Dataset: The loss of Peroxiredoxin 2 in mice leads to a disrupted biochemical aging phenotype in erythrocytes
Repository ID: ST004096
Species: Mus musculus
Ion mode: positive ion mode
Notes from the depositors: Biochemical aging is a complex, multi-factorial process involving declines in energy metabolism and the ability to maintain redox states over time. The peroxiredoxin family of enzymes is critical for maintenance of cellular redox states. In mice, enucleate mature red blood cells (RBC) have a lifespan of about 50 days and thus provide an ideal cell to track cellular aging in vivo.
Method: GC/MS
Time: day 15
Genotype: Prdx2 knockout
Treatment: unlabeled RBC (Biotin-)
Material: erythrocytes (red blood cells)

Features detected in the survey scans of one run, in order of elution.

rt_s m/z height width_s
591 245.3 2.2e5 1
591 72.3 1.5e5 1
591 76.1 9.2e4 2
591 128.3 8.7e4 2
591 204.1 8.2e4 1
591 131.0 7.8e4 3
591 125.6 7.2e4 2
591 144.8 6.6e4 1
591 127.9 8.7e4 2
591 244.5 6.4e4 1
593 205.8 8.4e4 3
594 188.1 7.6e4 1
594 299.2 9.2e4 2
594 430.2 6.2e4 2
594 173.8 6.2e4 2
594 221.2 2.2e5 2
594 281.1 1.4e5 2
594 74.1 1.2e5 2
594 191.2 1.1e5 2
594 206.3 1.0e5 4
594 148.1 8.9e4 2
594 355.3 6.4e4 2
594 355.0 1.2e5 2
594 72.0 8.0e4 2
594 341.0 7.6e4 2
594 356.1 6.2e4 1
595 429.3 9.3e4 2
595 146.4 1.1e5 2
597 74.0 7.3e4 2
597 132.8 6.7e4 2
598 209.1 1.3e5 3
599 312.2 1.2e5 2
599 147.5 8.7e4 3
599 221.2 6.6e4 2
599 237.3 6.1e4 2
599 96.1 8.5e4 2
601 206.3 7.9e4 4
601 357.2 7.4e4 2
602 191.0 1.4e5 1
602 176.1 1.4e5 2
602 209.1 1.1e5 2
602 222.7 9.7e4 1
602 387.2 7.0e4 1
602 95.0 6.8e4 1
602 137.9 6.2e4 2
602 130.2 3.0e5 2
602 102.9 2.9e5 2
602 299.3 2.7e5 1
602 117.0 2.7e5 1
602 215.0 2.5e5 1
602 58.1 2.4e5 1
602 160.1 2.3e5 1
602 129.6 2.3e5 1
602 145.3 2.2e5 2
602 210.1 2.0e5 1
602 99.1 1.9e5 1
602 102.0 1.9e5 1
602 214.1 1.8e5 1
602 222.2 1.7e5 1
602 303.1 1.6e5 1
602 213.1 1.6e5 1
602 208.1 1.4e5 2
602 116.2 1.3e5 1
602 70.3 1.2e5 1
602 330.2 1.2e5 1
602 175.1 1.1e5 1
602 57.0 1.1e5 1
602 90.2 1.0e5 2
602 127.9 9.6e4 1
602 238.3 9.5e4 1
602 162.8 9.0e4 2
602 63.1 8.9e4 1
602 61.2 8.6e4 2
602 237.9 8.3e4 1
602 158.1 8.1e4 1
602 204.3 8.1e4 2
602 55.2 7.9e4 1
602 144.2 7.4e4 2
602 159.1 6.3e4 1
602 154.8 6.1e4 1
602 224.4 2.8e5 1
602 89.2 2.1e5 1
602 77.0 2.0e5 1
602 86.1 2.0e5 1
602 191.2 1.9e5 1
602 203.0 1.8e5 1
602 115.0 1.7e5 1
602 223.3 1.6e5 2
602 328.3 1.6e5 1
602 91.1 1.5e5 1
602 124.4 1.4e5 1
602 134.1 1.2e5 1
602 174.3 1.1e5 1
602 212.2 1.1e5 2
602 164.1 1.0e5 1
602 329.2 1.0e5 1
602 281.2 9.9e4 6
602 115.9 9.5e4 1
602 163.2 8.0e4 1
602 190.2 8.0e4 1
602 118.1 7.2e4 1
602 195.2 7.2e4 1
602 93.0 6.8e4 2
602 298.0 6.5e4 2
602 60.0 6.3e4 1
602 174.1 9.9e4 1
602 193.1 6.9e4 4
602 98.2 6.5e4 2
602 205.1 6.3e4 1
603 95.5 8.2e4 2
604 206.1 1.1e5 2
604 265.3 1.7e5 2
604 266.2 7.8e4 1
604 280.1 1.0e5 1
605 207.6 1.6e5 2
605 146.6 8.8e4 1
606 206.4 9.2e4 1
606 74.5 9.4e4 2
606 241.2 2.3e5 1
606 361.1 1.9e5 1
606 229.2 1.4e5 1
606 273.3 1.2e5 2
606 242.1 8.3e4 1
607 75.1 2.1e5 2
607 255.3 8.8e4 1
607 271.2 7.3e4 1
607 71.2 7.2e4 1
607 140.1 7.1e4 1
607 269.2 6.5e4 1
607 149.1 6.5e4 2
607 74.0 2.0e5 2
607 200.3 1.6e5 2
607 141.1 1.5e5 2
607 148.0 1.1e5 2
607 86.0 9.3e4 1
607 217.2 7.8e4 1
607 420.1 7.3e4 1
607 141.4 2.0e5 1
607 72.2 1.8e5 2
607 216.3 1.7e5 1
607 173.4 1.7e5 1
607 146.3 1.6e5 2
607 214.3 1.1e5 1
607 218.2 9.5e4 1
607 172.2 8.7e4 1
607 102.0 8.5e4 1
607 192.1 6.3e4 1
608 142.9 1.5e5 2
608 100.1 7.8e4 1
608 146.0 6.3e4 2
608 299.3 6.2e4 2
608 265.1 6.5e4 2
608 146.7 1.3e5 2
608 208.9 9.0e4 1
609 96.1 6.7e4 1
610 257.2 8.3e4 1
610 141.2 6.9e4 1
610 256.2 1.8e5 1
610 142.2 1.6e5 1
610 70.0 8.1e4 1
611 135.1 7.2e4 1
611 206.4 1.1e5 3
611 217.3 7.6e4 2
612 209.1 1.0e5 2
612 131.2 7.4e4 1
614 96.0 6.3e4 2
615 206.2 1.1e5 2
615 133.0 7.8e4 4
616 146.4 7.1e4 2
616 74.1 6.7e4 2
617 147.2 2.9e5 5
617 281.2 1.7e5 2
617 146.6 8.3e4 2
617 295.2 7.8e4 2
617 222.3 6.4e4 1
618 221.1 1.6e5 2
618 95.6 7.6e4 1
619 206.5 1.5e5 5
620 191.2 8.9e4 3
620 217.2 6.4e4 1
620 75.0 2.2e5 2
620 117.1 1.7e5 1
620 129.0 1.5e5 1
620 72.2 9.5e4 4
620 96.2 8.4e4 2
620 68.9 8.4e4 3
620 218.1 7.8e4 1
620 74.1 7.0e4 3
620 285.4 2.0e5 1
620 132.0 6.6e4 1
621 77.1 9.3e4 1
622 146.6 1.9e5 2
622 206.1 1.0e5 3
623 221.2 6.1e4 1
624 146.8 1.5e5 1
624 281.2 1.1e5 3
624 156.8 1.6e5 1
624 344.0 7.7e4 2
624 135.2 7.4e4 2
624 254.8 6.4e4 1
624 253.1 2.0e5 1
624 343.1 1.7e5 1
624 281.1 1.1e5 4
624 267.1 9.1e4 1
624 249.1 8.6e4 2
624 389.2 8.4e4 1
625 206.4 1.1e5 2
625 193.1 8.2e4 2
625 91.2 6.2e4 1
625 326.3 1.0e5 1
625 191.1 8.9e4 3
625 96.1 7.1e4 1
626 147.3 1.8e5 2
627 209.1 1.0e5 5
627 149.1 9.8e4 1
627 264.3 8.3e4 1
627 264.0 8.4e4 2
627 72.1 6.3e4 2
628 190.9 8.0e4 3
629 148.2 6.7e4 1
630 428.4 1.7e5 1
630 429.3 9.1e4 1
630 430.2 8.7e4 1
631 188.2 2.5e5 2
631 518.3 1.9e5 1
631 100.0 1.1e5 2
631 174.2 1.0e5 1
631 59.0 9.4e4 2
631 189.2 7.7e4 3
631 217.2 1.5e5 1
632 281.1 8.7e4 5
633 72.1 7.4e4 1
634 206.4 1.2e5 3
634 204.1 7.7e4 2
634 209.2 1.1e5 6
635 148.1 9.3e4 4
635 96.1 6.4e4 4
636 90.0 2.7e5 2
636 78.1 1.6e5 2
636 245.2 9.4e4 2
636 132.5 9.3e4 2
636 104.1 2.1e5 1
636 55.2 2.0e5 1
636 65.1 1.5e5 1
636 119.1 1.5e5 1
636 71.2 1.4e5 1
636 77.0 1.1e5 2
636 56.1 1.1e5 1
636 79.2 1.0e5 1
636 69.0 9.7e4 2
636 70.2 7.7e4 1
636 120.2 6.6e4 2
636 134.2 6.2e4 1
637 117.1 1.1e5 2
638 72.4 6.4e4 1
641 146.4 1.0e5 2
641 132.4 7.4e4 2
641 299.1 7.4e4 3
643 254.2 7.9e4 1
644 209.2 9.7e4 3
644 214.2 2.8e5 1
644 57.1 2.4e5 1
644 100.3 2.4e5 2
644 102.1 2.1e5 1
644 329.2 1.8e5 1
644 142.1 1.7e5 2
644 116.1 1.4e5 1
644 220.2 1.1e5 1
644 97.1 1.1e5 1
644 434.3 1.0e5 1
644 69.0 1.0e5 1
644 126.3 9.4e4 1
644 166.2 9.4e4 1
644 160.2 7.8e4 1
644 391.4 7.4e4 1
644 221.2 7.3e4 1
644 299.3 7.1e4 2
644 125.1 6.9e4 2
644 172.2 2.8e5 2
644 133.0 2.7e5 1
644 316.0 2.6e5 1
644 132.1 2.4e5 1
644 114.2 2.2e5 1
644 202.2 2.2e5 1
644 115.1 2.0e5 1
644 117.1 1.9e5 1
644 77.0 1.8e5 1
644 55.1 1.7e5 1
644 112.1 1.7e5 1
644 201.3 1.6e5 1
644 71.1 1.5e5 1
644 186.2 1.4e5 1
644 217.2 1.4e5 1
644 191.2 1.3e5 1
644 213.3 1.3e5 1
644 216.3 1.3e5 1
644 103.0 1.2e5 1
644 215.2 1.1e5 1
644 320.2 1.1e5 1
644 171.3 1.1e5 2
644 212.2 1.1e5 1
644 85.1 1.1e5 1
644 227.3 1.1e5 2
644 82.1 1.1e5 1
644 84.2 1.0e5 1
644 219.2 1.0e5 1
644 101.1 1.0e5 1
644 81.1 9.4e4 2
644 67.2 9.3e4 1
644 98.1 9.1e4 1
644 197.2 9.0e4 1
644 143.2 8.9e4 1
644 169.2 8.9e4 2
644 167.1 8.6e4 1
644 87.0 8.0e4 1
644 83.2 7.7e4 1
644 60.1 7.5e4 1
644 240.2 6.7e4 1
644 170.1 6.7e4 1
644 313.5 6.7e4 2
644 187.2 6.7e4 1
644 58.1 6.6e4 1
644 144.2 6.5e4 1
644 56.2 6.5e4 2
644 95.1 6.4e4 1
644 70.3 6.4e4 2
644 205.4 6.1e4 2
644 140.1 1.9e5 1
644 313.9 8.2e4 1
644 145.2 7.1e4 2
644 204.2 6.9e4 2
645 76.3 6.1e4 1
646 281.1 2.0e5 2
646 282.2 7.1e4 1
646 341.2 6.1e4 2
646 221.2 1.8e5 1
646 222.1 8.0e4 1
646 267.3 6.7e4 1
647 96.0 7.3e4 3
647 100.1 6.6e4 2
647 209.1 8.6e4 3
647 55.1 8.3e4 2
648 129.1 8.6e4 1
648 245.1 6.8e4 1
648 73.3 1.8e5 1
649 220.4 6.1e4 2
650 218.4 1.7e5 1
650 133.2 6.2e4 2
652 146.8 1.6e5 3
652 191.0 6.7e4 4
652 74.3 8.1e4 4
652 204.4 6.1e4 1
653 299.3 1.3e5 1
653 117.1 1.2e5 1
653 72.3 6.7e4 4
654 206.6 1.7e5 2
655 96.1 8.1e4 3
655 74.2 7.1e4 1
655 119.1 6.7e4 2
655 209.1 8.7e4 3
658 217.2 6.7e4 1
658 149.1 1.4e5 1
660 191.1 1.3e5 3
660 204.2 1.1e5 1
660 205.9 6.2e4 3
660 281.2 9.0e4 10
661 133.1 7.9e4 3
661 77.0 6.8e4 2
662 209.1 7.7e4 3
663 299.3 6.2e4 4
664 74.2 6.2e4 2
664 206.2 7.3e4 5
665 191.2 7.0e4 6
665 146.5 6.5e4 3
665 221.3 1.7e5 1
665 281.2 1.1e5 1
665 295.2 1.0e5 1
665 222.1 7.9e4 1
665 220.8 8.5e4 2
665 72.3 7.3e4 3
666 132.9 6.7e4 3
666 282.3 6.6e4 2
666 96.1 6.3e4 3
666 135.0 1.7e5 2
666 329.1 6.6e4 1
666 197.2 1.1e5 1
667 131.3 6.5e4 2
667 217.2 2.3e5 2
669 148.2 7.2e4 2
670 209.1 8.5e4 3
670 146.4 6.6e4 2
672 74.4 9.1e4 2
673 93.0 6.1e4 2
675 148.1 6.4e4 1
675 133.0 9.3e4 3
675 221.1 6.2e4 2
677 72.3 8.0e4 1
677 299.1 9.6e4 1
679 209.1 8.2e4 2
679 96.6 6.9e4 1
